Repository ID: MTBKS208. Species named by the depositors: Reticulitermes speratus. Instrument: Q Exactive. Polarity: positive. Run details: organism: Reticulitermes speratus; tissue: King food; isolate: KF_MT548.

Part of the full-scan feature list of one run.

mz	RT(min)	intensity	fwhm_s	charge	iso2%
304.2768	50.06	5.9e4	124	-	-
238.1882	50.09	3.9e4	13	-	-
281.1656	50.09	3.1e4	41	-	-
447.1173	50.12	2.4e4	56	-	-
304.3177	50.14	2.7e4	9	-	-
287.2711	50.14	2.4e4	17	-	-
285.2210	50.17	2.2e4	146	-	-
325.1994	50.17	2.2e4	21	-	-
341.1722	50.20	3.4e4	56	-	-
241.1797	50.20	3.2e4	20	-	-
299.1853	50.20	2.7e4	124	-	-
342.2638	50.20	2.4e4	85	-	-
420.3192	50.22	4.0e4	17	-	-
313.1434	50.25	3.2e4	53	-	-
387.1366	50.25	3.0e4	55	-	-
311.1043	50.25	2.2e4	38	-	-
304.1885	50.27	8.1e4	12	-	-
304.1978	50.27	6.4e4	9	-	-
304.3127	50.27	5.8e4	7	-	-
790.5890	50.27	2.3e4	11	-	-
287.1670	50.27	2.2e4	9	-	-
389.0950	50.27	2.1e4	26	-	-
384.3471	50.27	2.1e4	187	-	-
540.1619	50.30	3.5e4	58	-	-
335.2212	50.30	2.5e4	66	-	-
446.0070	50.32	2.5e4	21	-	-
373.1210	50.37	2.4e4	100	-	-
746.5628	50.37	2.1e4	129	-	-
295.1523	50.39	2.2e4	44	-	-
304.2148	50.45	8.9e4	100	-	-
304.3176	50.45	3.3e4	15	-	-
366.2275	50.45	2.1e4	25	-	-
322.2492	50.48	2.2e4	34	-	-
310.9127	50.48	2.2e4	29	-	-
304.3034	50.50	7.0e4	12	-	-
344.2876	50.50	2.2e4	30	-	-
571.9052	50.53	4.4e4	15	-	-
258.1702	50.53	2.2e4	28	-	-
304.1939	50.55	1.1e5	35	1	-
555.8538	50.55	7.9e4	10	-	-
227.1639	50.55	2.7e4	24	-	-
369.1253	50.55	2.4e4	58	-	-
305.2688	50.58	3.5e4	71	-	-
265.1954	50.58	2.3e4	88	-	-
308.2581	50.58	2.2e4	17	-	-
290.2312	50.60	2.5e4	62	-	-
224.0999	50.60	2.4e4	50	-	-
304.3079	50.68	7.4e4	21	-	-
304.2820	50.68	3.6e4	26	-	-
389.0954	50.68	2.5e4	27	-	-
317.1143	50.68	2.1e4	19	-	-
431.2387	50.70	3.1e4	114	-	-
422.1030	50.70	2.1e4	92	-	-
300.2023	50.73	2.2e4	57	-	-
304.2875	50.78	2.9e4	15	-	-
304.2978	50.83	7.0e4	38	-	-
251.2003	50.83	6.3e4	578	-	-
446.0070	50.83	2.1e4	51	-	-
394.8741	50.83	2.1e4	26	-	-
237.1485	50.85	3.4e4	68	-	-
289.2369	50.85	2.5e4	68	-	-
284.2950	50.90	2.9e4	66	-	-
702.5366	50.90	2.2e4	35	-	-
304.2769	50.95	5.3e4	25	-	-
304.2926	50.95	4.1e4	21	-	-
266.2328	50.95	3.2e4	14	-	-
304.3081	50.98	7.9e4	7	-	-
287.2731	50.98	2.6e4	44	-	-
317.1499	51.01	2.6e4	51	-	-
363.9676	51.01	2.1e4	68	-	-
304.1993	51.06	7.3e4	9	-	-
513.8429	51.06	5.2e4	8	-	-
763.2187	51.11	3.2e4	30	-	-
344.2876	51.13	2.3e4	12	-	-
336.2011	51.13	2.2e4	10	-	-
304.3133	51.18	4.0e4	55	-	-
287.1669	51.18	2.2e4	10	-	-
251.1852	51.20	5.2e4	11	-	-
287.2431	51.23	2.3e4	38	-	-
250.1189	51.23	2.3e4	32	-	-
264.1442	51.23	2.1e4	20	-	-
287.2083	51.25	4.4e4	26	-	-
447.1175	51.25	2.2e4	50	-	-
304.2871	51.31	3.2e4	18	-	-
615.1801	51.31	2.4e4	11	-	-
260.1858	51.34	2.7e4	12	-	-
311.2937	51.34	2.2e4	30	-	-
354.1152	51.34	2.1e4	33	-	-
274.2013	51.34	2.1e4	32	-	-
360.3107	51.34	2.1e4	26	-	-
304.1852	51.36	4.8e4	18	-	-
463.2287	51.36	2.1e4	10	-	-
359.8506	51.36	2.1e4	12	-	-
304.2820	51.39	3.3e4	15	-	-
305.2360	51.39	3.2e4	22	-	-
550.8753	51.39	2.2e4	9	-	-
366.2273	51.39	2.1e4	36	-	-
555.8540	51.41	7.1e4	6	-	-
287.2005	51.41	2.6e4	33	-	-
232.1181	51.44	2.3e4	31	-	-
